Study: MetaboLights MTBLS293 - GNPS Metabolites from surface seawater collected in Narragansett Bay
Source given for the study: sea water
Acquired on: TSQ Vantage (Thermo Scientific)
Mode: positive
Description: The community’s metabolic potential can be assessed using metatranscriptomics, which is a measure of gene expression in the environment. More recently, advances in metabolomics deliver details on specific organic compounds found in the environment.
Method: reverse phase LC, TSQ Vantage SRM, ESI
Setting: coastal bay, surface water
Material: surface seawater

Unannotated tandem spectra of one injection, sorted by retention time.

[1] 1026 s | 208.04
strong (>30%): 166.146 167.062 188.934
medium (5-30%): 123.066 138.093 148.074 149.066 163.126 180.018 184.959 189.994 196.165
weak (<5%): 161.037

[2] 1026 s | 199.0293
strong (>30%): 68.947 80.888 82.898 93.024 94.927 96.920 100.021 107.012 111.001 120.995 157.941 181.048
medium (5-30%): 66.912 71.877 78.923 96.016 114.030 128.006 135.110 156.942 178.167 180.064

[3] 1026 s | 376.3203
strong (>30%): 308.252 309.279 310.260 360.380
medium (5-30%): 116.018 144.897 174.058 186.060 205.140 289.161 292.263 307.148 315.110 325.213 361.040
weak (<5%): 117.048 148.937 185.161

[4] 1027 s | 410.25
strong (>30%): 141.105 168.843 199.122 217.099 235.005 256.181 273.284 279.264 284.238 297.240 321.378 339.323 354.384 357.262 364.048 375.111 392.225 401.075
medium (5-30%): 187.007 189.078 257.211 293.309

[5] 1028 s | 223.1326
strong (>30%): 176.995 205.056
medium (5-30%): 149.055 159.021 187.095 201.982
weak (<5%): 163.131

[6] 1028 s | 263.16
strong (>30%): 147.008 159.115 161.045 185.060 189.082 203.031 206.993 217.074 227.128 245.100
medium (5-30%): 132.971 145.025 157.107 163.008 170.089 171.061 173.039 175.131 187.067 198.975 209.207 221.090

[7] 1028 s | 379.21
strong (>30%): 217.021 310.152 311.285 343.293 360.339 361.193
medium (5-30%): 117.910 131.043 149.134 158.973 186.111 265.179 274.102 290.341 292.281 293.174 308.276 318.996 325.077 329.234 332.933 347.303

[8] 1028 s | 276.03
strong (>30%): 197.149 201.100 215.139 234.840 257.185 258.165 259.061
medium (5-30%): 121.922 149.198 159.049 161.033 190.100 196.139 197.981 212.064 216.100 230.157 232.253 233.279 246.072 251.930 252.881

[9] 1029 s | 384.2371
strong (>30%): 295.030 313.114 331.255 349.134 370.143
medium (5-30%): 129.058 183.080 197.131 201.094 205.128 215.064 233.151 250.954 277.274 305.376 317.264 321.083 339.397 342.057 366.130 367.072
weak (<5%): 111.079

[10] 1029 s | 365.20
strong (>30%): 329.265 347.036
medium (5-30%): 193.097 263.289 285.244 309.072 311.150 319.334 323.996 348.135
weak (<5%): 297.128 301.297 346.181

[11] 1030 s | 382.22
strong (>30%): 346.960 364.781
medium (5-30%): 311.169 329.196

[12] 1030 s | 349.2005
strong (>30%): 314.255 331.203 332.142
medium (5-30%): 146.809 167.204 177.187 183.018 205.252 211.233 216.108 250.177 271.982 278.047 280.208 286.210 296.353 299.754 305.187 308.720 312.960 333.184 340.906

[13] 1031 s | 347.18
strong (>30%): 311.125 329.090
medium (5-30%): 118.031 200.110 264.158 265.245 283.155
weak (<5%): 293.191 301.188

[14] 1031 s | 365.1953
strong (>30%): 331.154 335.056 349.052
medium (5-30%): 199.106 206.839 251.235 284.299 295.292 313.038 317.204 329.385 348.374 357.439

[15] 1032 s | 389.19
strong (>30%): 371.223
medium (5-30%): 225.209 275.156 320.126 329.164 339.319 343.033 353.222 357.334
weak (<5%): 278.329 279.163

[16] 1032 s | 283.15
strong (>30%): 139.005 223.082 265.183
medium (5-30%): 121.098 125.135 134.057 135.000 141.017 148.887 151.008 159.047 176.989 181.168 205.074 211.145 229.251 247.246
weak (<5%): 85.034 95.029 237.138

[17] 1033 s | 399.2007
strong (>30%): 221.156 344.871 346.110 347.174 363.130 364.062 380.798 381.345
medium (5-30%): 129.015 134.884 143.079 159.155 227.277 233.063 248.303 277.166 285.999 287.195 290.298 327.324 329.299 378.087

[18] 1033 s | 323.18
strong (>30%): 305.034
medium (5-30%): 221.069 231.085 268.256 287.132
weak (<5%): 161.116 273.246

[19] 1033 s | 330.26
strong (>30%): 267.164 289.105 312.230
medium (5-30%): 201.084 211.229 215.157 248.101 256.136 270.097 281.106 284.216 284.984 285.964 309.981 313.225
weak (<5%): 185.221 268.848 288.153

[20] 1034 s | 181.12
strong (>30%): 134.975 163.027
medium (5-30%): 94.947 106.991 120.937 122.975 139.016 145.071 153.055
weak (<5%): 139.960

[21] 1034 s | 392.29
strong (>30%): 148.993 149.926 279.979
medium (5-30%): 166.954 167.990 261.714 279.013 332.945 334.964 374.083

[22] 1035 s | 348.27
strong (>30%): 330.177 331.037
medium (5-30%): 136.148 148.176 177.075 198.135 201.253 201.909 218.128 226.220 227.178 246.152 264.182 266.046 301.900 303.179 306.895 312.152 313.091 316.233 320.336
weak (<5%): 194.033

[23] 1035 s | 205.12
strong (>30%): 168.986 187.043
medium (5-30%): 145.026 149.048 159.082 163.059 177.058
weak (<5%): 141.075

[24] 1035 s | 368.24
strong (>30%): 322.997 350.168
medium (5-30%): 195.110 200.024 221.085 233.027 238.993 279.247 286.995 297.242 305.085 309.255 314.078 315.303 322.204 326.941 332.013 333.087 351.074 359.068
weak (<5%): 251.172

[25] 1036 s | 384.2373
strong (>30%): 314.101 332.254 350.078 367.105
medium (5-30%): 173.145 180.969 211.029 233.240 233.854 239.241 249.123 250.894 257.065 297.061 313.256 314.946 323.146 331.206 341.124 349.312 368.047 377.080

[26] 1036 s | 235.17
strong (>30%): 179.028 217.084
medium (5-30%): 160.986 175.115 177.147 189.084 193.036 193.910 199.211

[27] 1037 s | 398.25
strong (>30%): 299.273 308.924 313.229 326.975 331.235 344.996 362.330 380.103 380.717 381.274
medium (5-30%): 199.207 217.041 233.198 253.067 267.322 276.993 295.216 335.195 340.237 353.228 357.032 362.928

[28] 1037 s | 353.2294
strong (>30%): 317.250 335.144
medium (5-30%): 155.004 197.133 272.116 288.829 293.120 299.294 325.105 333.943 343.696
weak (<5%): 144.881 173.032 215.144 291.186 321.360

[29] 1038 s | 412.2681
strong (>30%): 267.147 295.187 313.181 331.286 349.045 394.286
medium (5-30%): 155.132 169.085 177.167 185.135 187.186 197.191 198.057 205.235 229.161 231.147 249.244 285.315 363.093 367.077 393.757 395.230

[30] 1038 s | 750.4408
strong (>30%): 435.074 732.379 741.465
medium (5-30%): 385.467 387.150 429.156 471.360 504.029 560.527 586.064 690.195 731.817

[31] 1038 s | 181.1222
strong (>30%): 135.946 146.048 164.008
medium (5-30%): 94.967 95.961 106.932 108.073 120.143 122.042 124.084 126.027 138.007 139.986
weak (<5%): 134.951 140.885 154.026

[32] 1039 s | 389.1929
strong (>30%): 372.333
medium (5-30%): 201.902 203.984 249.034 267.240 295.242 313.142 330.111 331.321 344.229 348.181 354.217 373.385
weak (<5%): 158.902 183.099 194.934 208.991 321.176 362.121

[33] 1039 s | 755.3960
strong (>30%): 389.297
medium (5-30%): 388.694 448.878 451.247 465.348 601.320 663.055 675.181 719.122 723.050 737.365 738.380
weak (<5%): 232.879 499.941

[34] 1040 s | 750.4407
strong (>30%): 733.420
medium (5-30%): 265.295 385.250 389.154 421.132 509.516 523.213 539.363 631.233 661.778 691.117 707.230 714.758 715.485 719.694
weak (<5%): 369.389 575.368

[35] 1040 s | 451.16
strong (>30%): 405.091
medium (5-30%): 277.184 313.822 339.375 368.914 387.273 391.335 414.887 415.882 433.287
weak (<5%): 356.247 379.136 388.242 406.127

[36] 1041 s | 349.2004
strong (>30%): 313.140 331.141
medium (5-30%): 169.017 285.198 295.258
weak (<5%): 215.052

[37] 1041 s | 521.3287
strong (>30%): 485.159 503.139
medium (5-30%): 467.303
weak (<5%): 502.068

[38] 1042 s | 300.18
strong (>30%): 281.184 282.210 283.083
medium (5-30%): 264.302 265.235 268.193
weak (<5%): 204.157 224.905

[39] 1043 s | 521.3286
strong (>30%): 486.188 504.158
medium (5-30%): 467.425 468.395 485.085

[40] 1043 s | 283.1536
strong (>30%): 206.035 224.044
medium (5-30%): 204.992 223.096 266.164
weak (<5%): 125.965

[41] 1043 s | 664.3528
strong (>30%): 231.190 305.306 323.261 357.291 433.378 484.342 484.935 598.960 629.363
medium (5-30%): 203.208 213.101 298.196 309.235 365.009 458.712 464.254 490.092 517.595 607.565 627.837 646.001 647.138

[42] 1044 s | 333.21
strong (>30%): 297.107 315.155
medium (5-30%): 189.233 201.069 215.174 233.161 251.261 269.159 279.127
weak (<5%): 163.036 185.191 187.231 287.286

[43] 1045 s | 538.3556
strong (>30%): 504.120 522.145
medium (5-30%): 521.285
weak (<5%): 503.102

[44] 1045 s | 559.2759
strong (>30%): 540.273 541.254
medium (5-30%): 504.253 522.274 523.137 542.350

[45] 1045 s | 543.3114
strong (>30%): 400.287 418.247 507.244 525.308
medium (5-30%): 506.225 524.279
weak (<5%): 399.336 488.339 489.173

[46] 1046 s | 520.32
strong (>30%): 484.322 502.092
medium (5-30%): 460.728 466.053 483.377 501.147 502.715
weak (<5%): 377.295 465.266

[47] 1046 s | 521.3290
strong (>30%): 487.166 505.054
medium (5-30%): 468.198 469.172 485.962

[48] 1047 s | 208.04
strong (>30%): 148.992 166.079 166.985 187.232
medium (5-30%): 92.952 147.966 152.157 163.067 163.830 179.105 180.193 190.060 191.092 196.196
weak (<5%): 124.079 125.044 145.040

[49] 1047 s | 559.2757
strong (>30%): 540.235 541.224
medium (5-30%): 522.234 523.229 542.235

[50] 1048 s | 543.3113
strong (>30%): 401.340 418.238 419.305 507.288 508.320 525.242 526.198
medium (5-30%): 400.212 489.263 490.268 506.248 524.276

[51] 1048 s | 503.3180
strong (>30%): 467.287 485.201
medium (5-30%): 466.227 486.149

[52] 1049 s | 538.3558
strong (>30%): 523.097
medium (5-30%): 504.348 505.141 522.151

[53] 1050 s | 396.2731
strong (>30%): 343.247 361.057
medium (5-30%): 210.985 245.130 263.019 273.319 307.203 315.258 325.264 342.726 378.156 379.164
weak (<5%): 186.945 199.231 231.142 285.195

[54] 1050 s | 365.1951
strong (>30%): 329.121 347.084
medium (5-30%): 130.847 175.143 189.178 231.215 235.213 283.107 286.694 293.171 311.303 333.162 346.298
weak (<5%): 132.973 249.146 260.063

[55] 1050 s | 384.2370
strong (>30%): 295.177 313.011 331.259 349.205
medium (5-30%): 129.105 155.061 183.093 187.132 205.016 215.103 233.125 251.084 257.061 259.143 260.838 269.143 320.280 321.053 322.795 362.992 366.161 366.989

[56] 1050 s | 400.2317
strong (>30%): 329.213 347.180
medium (5-30%): 129.126 131.034 144.918 171.111 173.011 189.107 199.079 201.087 207.106 217.008 265.124 293.264 311.032 354.212 365.001 382.209 382.922
weak (<5%): 161.159 322.224 373.226

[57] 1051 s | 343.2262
strong (>30%): 325.175
medium (5-30%): 211.050 213.232 223.204 227.055 229.161 231.091 237.196 247.238 255.050 262.265 265.171 279.256 289.175 297.067 307.194 311.159
weak (<5%): 183.155 197.153 241.230 273.164

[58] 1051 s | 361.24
strong (>30%): 325.200 343.127
medium (5-30%): 128.829 197.162 301.121 307.140 311.177 329.001
weak (<5%): 189.221 205.084 289.114 352.289

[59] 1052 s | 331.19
strong (>30%): 295.152 313.142
medium (5-30%): 187.125 199.181 235.152 259.208 271.167 277.119 299.113
weak (<5%): 185.173 229.039 289.071

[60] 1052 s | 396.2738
strong (>30%): 344.202 379.123
medium (5-30%): 127.974 173.064 191.149 211.100 223.079 261.232 278.698 285.091 321.339 325.283 326.217 329.170 337.338 343.264 346.989 361.030 362.030 365.175 377.258
weak (<5%): 388.230
